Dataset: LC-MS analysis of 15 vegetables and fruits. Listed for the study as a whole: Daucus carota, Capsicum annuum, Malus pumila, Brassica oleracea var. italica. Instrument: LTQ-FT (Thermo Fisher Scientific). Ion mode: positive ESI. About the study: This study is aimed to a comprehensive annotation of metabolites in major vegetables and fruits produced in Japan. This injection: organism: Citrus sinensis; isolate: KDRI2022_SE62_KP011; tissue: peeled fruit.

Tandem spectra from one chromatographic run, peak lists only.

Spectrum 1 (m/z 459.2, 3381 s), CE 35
373.2 | 90; 415.2 | 1000

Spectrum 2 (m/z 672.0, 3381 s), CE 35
194.4 | 129; 207.1 | 113; 321.0 | 100; 379.7 | 126; 397.0 | 108; 411.4 | 104; 415.6 | 186; 417.1 | 165; 434.0 | 102; 467.3 | 334; 480.4 | 139; 491.1 | 493; 502.2 | 120; 509.3 | 349; 527.3 | 254; 533.3 | 286; 539.8 | 255; 582.8 | 112; 585.1 | 197; 611.1 | 201; 613.9 | 320; 627.4 | 227; 630.9 | 179; 635.3 | 301; 649.0 | 109; 653.5 | 1000; 654.4 | 142; 660.8 | 462

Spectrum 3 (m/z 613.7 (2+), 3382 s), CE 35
249.3 | 268; 331.1 | 166; 349.5 | 203; 350.2 | 289; 364.2 | 153; 378.3 | 286; 384.8 | 225; 407.4 | 165; 408.8 | 408; 440.2 | 254; 449.4 | 347; 467.2 | 258; 494.1 | 156; 501.2 | 154; 513.8 | 206; 519.5 | 215; 528.3 | 169; 535.1 | 348; 552.8 | 273; 554.0 | 297; 560.9 | 303; 569.5 | 148; 595.4 | 468; 596.2 | 834; 597.3 | 1000; 649.5 | 286; 758.8 | 241; 767.2 | 162

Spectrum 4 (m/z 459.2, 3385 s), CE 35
373.2 | 76; 415.3 | 1000

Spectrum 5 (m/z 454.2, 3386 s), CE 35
164.8 | 120; 176.9 | 146; 223.2 | 182; 227.1 | 229; 248.3 | 129; 252.2 | 210; 262.0 | 113; 274.5 | 111; 291.3 | 123; 292.2 | 242; 295.3 | 199; 307.2 | 174; 310.3 | 193; 322.2 | 155; 323.6 | 154; 340.2 | 121; 367.0 | 120; 389.3 | 168; 394.5 | 120; 408.3 | 396; 410.9 | 130; 418.6 | 360; 424.3 | 129; 435.9 | 1000; 436.8 | 562; 437.5 | 297; 445.2 | 344; 447.3 | 110

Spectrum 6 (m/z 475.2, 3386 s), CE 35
389.2 | 25; 415.4 | 22; 431.3 | 1000; 439.1 | 23; 452.0 | 27; 456.4 | 33; 459.7 | 25; 460.5 | 44; 461.3 | 32; 466.0 | 282

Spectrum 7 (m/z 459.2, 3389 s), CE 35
373.3 | 64; 415.2 | 1000

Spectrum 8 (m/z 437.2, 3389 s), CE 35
227.0 | 58; 257.2 | 22; 271.0 | 328; 275.2 | 1000; 379.3 | 43; 391.1 | 50; 393.3 | 210; 407.7 | 30; 418.5 | 92; 419.3 | 109

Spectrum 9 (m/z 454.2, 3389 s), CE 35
130.1 | 27; 182.9 | 82; 189.0 | 139; 201.0 | 66; 227.3 | 32; 238.0 | 30; 241.2 | 32; 294.4 | 86; 322.3 | 131; 337.0 | 113; 350.0 | 161; 353.6 | 66; 365.5 | 76; 366.4 | 25; 367.6 | 184; 384.5 | 83; 387.9 | 204; 393.3 | 66; 394.6 | 123; 395.5 | 104; 408.2 | 78; 418.5 | 346; 419.2 | 201; 423.8 | 46; 425.4 | 73; 435.3 | 39; 436.5 | 1000; 437.4 | 213

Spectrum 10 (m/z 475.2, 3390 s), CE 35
389.2 | 36; 411.8 | 26; 431.2 | 1000; 445.8 | 22; 451.8 | 38; 457.2 | 51; 459.8 | 34; 461.2 | 38; 466.0 | 240; 466.8 | 41

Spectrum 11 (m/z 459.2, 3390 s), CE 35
373.2 | 72; 374.3 | 73; 415.3 | 1000; 416.3 | 838

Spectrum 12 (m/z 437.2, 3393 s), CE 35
136.0 | 20; 166.9 | 25; 185.1 | 22; 189.0 | 54; 208.9 | 23; 227.1 | 369; 253.0 | 36; 271.1 | 1000; 275.1 | 691; 276.1 | 24; 297.2 | 33; 335.4 | 40; 349.3 | 26; 351.2 | 96; 363.4 | 24; 366.0 | 43; 375.0 | 21; 391.2 | 85; 393.2 | 605; 399.1 | 27; 418.5 | 80; 419.3 | 272; 428.0 | 45

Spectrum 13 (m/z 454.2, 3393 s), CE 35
171.1 | 100; 174.1 | 80; 188.1 | 227; 222.1 | 74; 269.5 | 85; 309.2 | 76; 321.9 | 86; 322.9 | 92; 324.4 | 103; 337.2 | 123; 352.2 | 123; 373.3 | 298; 380.2 | 190; 383.2 | 76; 388.6 | 451; 391.3 | 234; 393.5 | 210; 394.2 | 112; 396.3 | 215; 400.4 | 74; 408.7 | 277; 410.5 | 257; 418.9 | 324; 430.9 | 88; 435.0 | 106; 436.1 | 1000; 437.1 | 76; 453.9 | 197

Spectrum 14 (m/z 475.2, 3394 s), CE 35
431.1 | 1000; 452.2 | 32; 457.3 | 43; 460.1 | 138; 460.9 | 59; 461.5 | 28; 466.0 | 430; 466.8 | 52

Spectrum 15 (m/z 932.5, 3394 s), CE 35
791.5 | 34; 805.5 | 62; 833.6 | 24; 873.7 | 22; 874.6 | 71; 884.6 | 23; 886.6 | 88; 887.6 | 34; 888.6 | 44; 902.6 | 364; 904.0 | 333; 904.6 | 1000; 905.6 | 355; 914.6 | 852; 915.5 | 222

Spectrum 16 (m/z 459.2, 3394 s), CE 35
373.2 | 80; 374.3 | 52; 415.3 | 980; 416.3 | 1000

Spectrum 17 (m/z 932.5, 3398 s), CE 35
791.6 | 44; 805.5 | 50; 833.4 | 25; 874.6 | 62; 884.6 | 32; 886.5 | 77; 888.5 | 39; 902.6 | 277; 903.5 | 93; 904.6 | 1000; 905.6 | 280; 914.6 | 705; 915.7 | 154

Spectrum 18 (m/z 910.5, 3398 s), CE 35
339.3 | 23; 410.2 | 20; 420.3 | 57; 438.3 | 60; 512.3 | 60; 551.4 | 126; 599.3 | 48; 622.3 | 58; 632.5 | 128; 650.4 | 625; 680.5 | 137; 698.3 | 125; 714.4 | 22; 768.5 | 95; 779.3 | 29; 793.5 | 49; 797.4 | 81; 811.4 | 220; 813.7 | 27; 864.4 | 34; 874.6 | 30; 882.4 | 275; 892.4 | 1000

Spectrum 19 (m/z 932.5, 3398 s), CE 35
791.6 | 31; 792.5 | 30; 805.6 | 60; 806.6 | 24; 832.7 | 24; 833.6 | 20; 874.6 | 57; 875.7 | 29; 884.6 | 29; 885.8 | 27; 886.7 | 92; 887.5 | 42; 888.6 | 57; 902.6 | 299; 903.8 | 248; 904.6 | 1000; 905.6 | 550; 906.6 | 90; 914.6 | 817; 915.6 | 407; 916.6 | 64

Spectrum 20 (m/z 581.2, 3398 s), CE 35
171.1 | 192; 188.9 | 255; 213.1 | 87; 231.2 | 82; 237.2 | 88; 313.3 | 96; 317.1 | 99; 321.6 | 89; 375.1 | 1000; 393.0 | 935; 400.9 | 126; 419.0 | 187; 435.2 | 217; 437.2 | 139; 463.2 | 86; 475.2 | 164; 493.5 | 145; 519.2 | 96; 521.4 | 207; 536.4 | 287; 537.4 | 181; 548.5 | 93; 550.4 | 106; 551.9 | 131; 559.9 | 197; 562.6 | 868; 563.5 | 378; 569.7 | 205

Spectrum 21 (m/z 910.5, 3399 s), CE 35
420.2 | 39; 438.3 | 71; 512.2 | 58; 551.3 | 133; 552.4 | 47; 599.3 | 50; 622.4 | 74; 632.3 | 82; 633.4 | 43; 650.4 | 717; 651.4 | 271; 680.3 | 94; 681.4 | 39; 698.4 | 150; 699.4 | 61; 768.4 | 61; 769.5 | 42; 793.5 | 54; 797.5 | 61; 798.6 | 36; 811.5 | 220; 812.5 | 86; 813.5 | 33; 874.5 | 49; 882.5 | 269; 883.6 | 170; 892.5 | 1000; 893.5 | 510

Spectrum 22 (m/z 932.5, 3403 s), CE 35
791.5 | 31; 805.6 | 44; 833.6 | 24; 874.6 | 55; 884.6 | 27; 886.6 | 70; 887.6 | 26; 888.6 | 35; 902.6 | 288; 904.5 | 1000; 905.6 | 220; 914.5 | 627; 915.6 | 154

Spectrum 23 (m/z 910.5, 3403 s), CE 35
321.2 | 23; 339.2 | 25; 420.3 | 43; 438.3 | 70; 512.2 | 48; 523.4 | 26; 533.3 | 28; 551.4 | 116; 553.4 | 21; 599.3 | 63; 622.5 | 74; 632.4 | 131; 650.4 | 621; 680.4 | 90; 698.4 | 115; 768.4 | 82; 779.5 | 23; 793.4 | 52; 797.4 | 89; 811.4 | 264; 813.4 | 33; 864.4 | 39; 874.5 | 40; 882.5 | 308; 892.5 | 1000

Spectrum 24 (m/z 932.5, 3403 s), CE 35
791.5 | 55; 792.5 | 23; 805.5 | 50; 806.5 | 21; 874.6 | 61; 875.6 | 25; 884.6 | 37; 885.5 | 24; 886.6 | 68; 887.6 | 36; 888.7 | 35; 889.7 | 21; 902.5 | 279; 903.6 | 186; 904.6 | 1000; 905.5 | 538; 906.7 | 92; 914.5 | 702; 915.6 | 379; 916.6 | 55

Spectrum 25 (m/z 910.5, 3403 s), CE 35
420.3 | 63; 438.4 | 59; 512.3 | 59; 551.3 | 127; 552.4 | 30; 599.3 | 39; 622.4 | 43; 632.3 | 104; 633.5 | 44; 650.4 | 612; 651.4 | 192; 680.4 | 81; 681.4 | 35; 698.4 | 142; 699.5 | 58; 768.4 | 68; 769.5 | 36; 793.4 | 46; 797.4 | 76; 798.5 | 33; 811.4 | 185; 812.5 | 129; 813.5 | 30; 874.4 | 38; 882.4 | 277; 883.6 | 146; 892.5 | 1000; 893.6 | 471

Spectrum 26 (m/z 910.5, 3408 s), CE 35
339.2 | 21; 420.2 | 55; 438.3 | 67; 512.4 | 62; 551.3 | 133; 581.2 | 20; 599.4 | 38; 622.5 | 80; 632.4 | 110; 650.5 | 625; 670.5 | 24; 680.4 | 109; 698.4 | 117; 768.4 | 93; 779.5 | 23; 793.5 | 33; 797.4 | 73; 811.4 | 222; 813.5 | 30; 864.5 | 26; 874.5 | 26; 882.5 | 360; 892.4 | 1000

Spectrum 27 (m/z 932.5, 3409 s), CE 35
791.5 | 38; 805.5 | 58; 806.5 | 30; 832.8 | 20; 874.5 | 54; 875.7 | 43; 884.6 | 29; 885.5 | 23; 886.6 | 92; 887.6 | 49; 888.7 | 49; 902.6 | 303; 903.8 | 252; 904.6 | 1000; 905.6 | 581; 906.6 | 89; 914.6 | 724; 915.6 | 403; 916.6 | 53

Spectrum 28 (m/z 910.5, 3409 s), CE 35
420.2 | 57; 438.3 | 62; 512.4 | 62; 551.4 | 119; 552.4 | 42; 599.4 | 27; 622.4 | 65; 632.3 | 115; 633.5 | 43; 641.1 | 41; 650.4 | 644; 651.4 | 226; 680.4 | 107; 681.4 | 34; 698.4 | 167; 699.4 | 55; 768.4 | 67; 769.5 | 35; 793.6 | 44; 797.3 | 72; 811.4 | 195; 812.4 | 109; 813.3 | 34; 874.6 | 35; 882.5 | 307; 883.5 | 184; 892.5 | 1000; 893.5 | 501

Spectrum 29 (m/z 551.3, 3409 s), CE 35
287.1 | 1000

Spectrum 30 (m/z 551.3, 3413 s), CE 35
287.1 | 1000

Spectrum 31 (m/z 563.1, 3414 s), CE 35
177.0 | 79; 205.0 | 84; 247.0 | 383; 282.9 | 73; 311.1 | 91; 329.2 | 767; 353.3 | 111; 365.2 | 69; 371.1 | 87; 393.1 | 239; 413.3 | 75; 419.2 | 102; 420.9 | 141; 421.5 | 113; 439.3 | 474; 441.0 | 81; 459.1 | 366; 467.8 | 77; 501.2 | 329; 503.1 | 597; 509.1 | 73; 518.2 | 76; 519.2 | 132; 526.2 | 139; 527.2 | 267; 540.0 | 123; 544.5 | 179; 545.2 | 1000

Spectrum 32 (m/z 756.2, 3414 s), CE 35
307.3 | 82; 351.1 | 192; 405.1 | 185; 414.9 | 91; 447.1 | 245; 449.3 | 161; 474.7 | 213; 483.2 | 99; 491.2 | 284; 492.1 | 109; 503.9 | 145; 507.4 | 107; 545.0 | 89; 546.3 | 94; 556.8 | 82; 609.9 | 208; 633.6 | 91; 655.8 | 230; 658.0 | 204; 667.5 | 89; 670.0 | 193; 693.6 | 154; 695.8 | 87; 709.5 | 163; 711.5 | 216; 737.3 | 972; 738.4 | 1000; 756.1 | 139

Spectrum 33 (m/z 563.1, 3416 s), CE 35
176.9 | 58; 189.1 | 71; 205.3 | 105; 217.0 | 76; 235.0 | 69; 247.1 | 158; 310.9 | 65; 329.2 | 842; 333.3 | 68; 345.0 | 141; 353.2 | 247; 387.3 | 108; 395.1 | 78; 439.1 | 251; 441.0 | 66; 458.7 | 72; 459.3 | 116; 475.9 | 85; 501.3 | 1000; 503.2 | 456; 505.5 | 108; 509.5 | 76; 519.4 | 172; 527.1 | 104; 531.6 | 79; 544.5 | 466; 545.3 | 404; 548.4 | 70

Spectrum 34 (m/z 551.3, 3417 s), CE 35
287.1 | 1000; 533.5 | 24

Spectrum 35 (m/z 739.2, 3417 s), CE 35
311.2 | 136; 324.3 | 142; 329.4 | 140; 351.3 | 127; 421.3 | 190; 455.3 | 196; 477.3 | 77; 486.9 | 86; 489.8 | 271; 503.6 | 85; 508.0 | 99; 514.5 | 153; 519.3 | 86; 523.6 | 92; 544.9 | 90; 547.3 | 81; 568.2 | 133; 594.8 | 143; 607.3 | 242; 637.4 | 128; 661.5 | 144; 692.0 | 97; 694.6 | 142; 720.1 | 243; 721.3 | 1000; 722.4 | 195; 729.4 | 116; 738.9 | 132

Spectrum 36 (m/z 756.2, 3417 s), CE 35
258.2 | 141; 339.1 | 113; 341.9 | 236; 397.5 | 162; 414.5 | 125; 421.2 | 117; 430.4 | 132; 475.0 | 107; 482.7 | 174; 490.9 | 178; 507.1 | 187; 507.7 | 168; 512.4 | 138; 544.9 | 274; 547.6 | 130; 567.7 | 298; 575.6 | 318; 618.7 | 107; 623.5 | 109; 656.3 | 156; 667.5 | 319; 669.5 | 208; 693.3 | 248; 709.5 | 130; 711.5 | 707; 712.6 | 595; 737.2 | 1000; 738.2 | 745

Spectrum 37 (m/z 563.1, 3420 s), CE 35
177.0 | 233; 235.2 | 75; 246.9 | 252; 273.0 | 55; 283.2 | 215; 285.2 | 112; 299.3 | 64; 311.3 | 56; 329.1 | 947; 345.2 | 409; 353.1 | 173; 368.9 | 100; 371.2 | 44; 391.4 | 43; 399.2 | 53; 413.2 | 57; 437.2 | 49; 439.1 | 88; 443.2 | 87; 459.2 | 216; 461.4 | 51; 501.3 | 1000; 503.1 | 352; 517.0 | 113; 519.4 | 229; 527.1 | 108; 544.5 | 395; 545.2 | 605

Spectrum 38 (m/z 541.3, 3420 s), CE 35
163.0 | 36; 175.0 | 32; 217.1 | 1000; 235.0 | 900; 270.8 | 37; 289.0 | 41; 307.0 | 177; 397.2 | 25; 497.3 | 48; 505.1 | 191; 522.5 | 30; 523.2 | 168

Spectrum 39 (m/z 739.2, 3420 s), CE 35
324.3 | 110; 352.9 | 316; 393.5 | 162; 403.2 | 97; 468.5 | 137; 474.1 | 102; 487.2 | 463; 523.4 | 118; 545.4 | 121; 562.3 | 189; 566.4 | 191; 567.6 | 116; 576.5 | 420; 577.4 | 156; 595.1 | 98; 623.0 | 450; 631.2 | 140; 643.1 | 137; 644.4 | 109; 652.3 | 121; 676.4 | 108; 683.5 | 117; 691.1 | 148; 695.2 | 166; 711.0 | 134; 718.2 | 111; 720.4 | 1000; 721.4 | 839

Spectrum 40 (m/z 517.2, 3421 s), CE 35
329.1 | 38; 373.2 | 229; 415.3 | 71; 455.3 | 1000; 456.5 | 88; 457.3 | 341; 499.3 | 120

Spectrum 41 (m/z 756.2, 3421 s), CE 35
237.2 | 52; 285.1 | 52; 303.2 | 93; 345.3 | 73; 346.5 | 156; 363.1 | 57; 367.5 | 213; 433.2 | 131; 447.5 | 165; 448.3 | 109; 461.3 | 65; 474.9 | 127; 491.0 | 82; 568.5 | 108; 593.2 | 85; 609.6 | 80; 624.0 | 151; 650.7 | 69; 658.0 | 128; 666.2 | 329; 681.2 | 129; 696.3 | 99; 711.5 | 1000; 712.5 | 272; 719.7 | 236; 720.9 | 272; 737.4 | 654; 738.3 | 397

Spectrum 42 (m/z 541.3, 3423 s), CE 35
162.8 | 53; 175.1 | 47; 217.2 | 1000; 235.1 | 864; 253.1 | 24; 271.1 | 46; 289.0 | 44; 307.1 | 56; 325.4 | 27; 397.0 | 23; 481.3 | 25; 487.3 | 32; 497.4 | 37; 505.1 | 75; 523.2 | 129; 524.3 | 27

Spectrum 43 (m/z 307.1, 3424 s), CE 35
108.9 | 20; 126.9 | 143; 144.9 | 100; 162.9 | 195; 180.9 | 31; 187.0 | 72; 205.0 | 424; 217.1 | 33; 246.4 | 22; 247.2 | 24; 249.2 | 23; 261.2 | 42; 265.2 | 32; 266.1 | 25; 270.9 | 122; 289.0 | 1000; 290.0 | 22

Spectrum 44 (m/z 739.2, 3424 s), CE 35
325.1 | 194; 329.0 | 179; 359.0 | 192; 367.1 | 231; 410.0 | 184; 432.2 | 377; 493.4 | 331; 535.4 | 332; 558.9 | 426; 567.5 | 351; 577.0 | 298; 599.1 | 269; 618.8 | 552; 619.4 | 244; 633.6 | 216; 676.3 | 614; 679.2 | 278; 681.8 | 207; 689.6 | 182; 691.1 | 306; 695.3 | 344; 701.1 | 256; 701.9 | 178; 719.8 | 985; 720.5 | 1000; 721.5 | 567; 722.2 | 234; 739.1 | 234

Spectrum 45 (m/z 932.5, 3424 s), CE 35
791.6 | 30; 805.5 | 38; 806.4 | 20; 833.4 | 27; 874.6 | 47; 884.6 | 29; 885.9 | 26; 886.7 | 56; 887.6 | 35; 888.6 | 33; 902.5 | 313; 903.6 | 98; 904.6 | 1000; 905.6 | 272; 914.5 | 697; 915.6 | 228

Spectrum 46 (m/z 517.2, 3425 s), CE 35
329.0 | 34; 354.2 | 35; 373.3 | 240; 374.4 | 22; 415.3 | 95; 455.3 | 1000; 456.2 | 71; 457.3 | 479; 499.4 | 158

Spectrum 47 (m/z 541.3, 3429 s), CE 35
217.2 | 1000; 235.1 | 757; 270.8 | 30; 289.1 | 49; 307.0 | 62; 319.2 | 25; 369.4 | 25; 479.1 | 25; 481.1 | 33; 483.5 | 77; 487.3 | 27; 497.2 | 88; 505.2 | 72; 509.4 | 25; 523.0 | 215

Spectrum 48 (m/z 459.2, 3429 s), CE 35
373.3 | 59; 415.2 | 1000

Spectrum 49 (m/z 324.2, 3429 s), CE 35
212.1 | 32; 268.1 | 1000

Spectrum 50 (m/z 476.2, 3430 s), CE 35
222.4 | 47; 307.0 | 761; 309.2 | 77; 313.2 | 183; 314.4 | 335; 319.4 | 65; 321.6 | 48; 324.2 | 44; 329.0 | 164; 338.4 | 44; 344.5 | 51; 348.1 | 101; 356.2 | 71; 366.4 | 85; 390.4 | 86; 401.4 | 45; 409.5 | 76; 413.3 | 75; 415.4 | 58; 427.0 | 54; 430.4 | 214; 432.2 | 1000; 439.8 | 92; 445.2 | 64; 453.0 | 89; 458.7 | 579; 459.5 | 255; 467.1 | 305

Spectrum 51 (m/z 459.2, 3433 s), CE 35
373.2 | 60; 415.3 | 1000
